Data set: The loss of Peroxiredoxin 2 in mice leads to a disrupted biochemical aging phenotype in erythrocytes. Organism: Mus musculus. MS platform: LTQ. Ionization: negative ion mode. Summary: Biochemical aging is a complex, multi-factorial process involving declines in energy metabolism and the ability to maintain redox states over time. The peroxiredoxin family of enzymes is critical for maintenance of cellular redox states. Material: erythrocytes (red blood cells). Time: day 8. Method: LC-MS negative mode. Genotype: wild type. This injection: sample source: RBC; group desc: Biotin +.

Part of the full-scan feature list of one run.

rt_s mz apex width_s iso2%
41 482.7 2.5e4 2 -
41 179.1 2.4e4 3 -
41 589.5 2.3e4 3 -
41 189.1 2.3e4 3 -
41 599.4 2.2e4 3 -
41 588.4 2.2e4 2 -
41 459.7 2.2e4 5 -
41 256.9 2.2e4 3 -
41 448.8 2.1e4 2 -
41 427.9 2.1e4 4 -
41 350.0 2.1e4 1 -
41 619.1 2.1e4 3 -
41 654.6 2.0e4 2 -
41 666.5 2.0e4 2 -
41 526.7 2.0e4 4 -
41 643.5 2.0e4 2 -
41 419.1 2.0e4 4 -
41 444.5 2.0e4 2 -
41 793.7 1.9e4 3 -
41 559.9 1.9e4 5 -
41 503.8 1.9e4 2 -
41 423.8 1.9e4 2 -
41 521.5 1.8e4 3 -
41 672.2 1.8e4 3 -
41 681.1 1.8e4 3 -
41 595.7 1.8e4 4 -
41 619.9 1.8e4 5 -
41 360.7 1.8e4 2 -
41 613.1 1.7e4 6 -
41 610.1 1.7e4 3 -
41 436.6 1.7e4 4 -
41 508.6 1.7e4 4 -
41 709.5 1.7e4 3 -
41 366.0 1.7e4 3 -
41 678.0 1.6e4 3 -
41 583.1 1.6e4 2 -
41 523.9 1.6e4 2 -
41 570.9 1.6e4 5 -
41 587.6 1.6e4 3 -
41 631.4 1.5e4 3 -
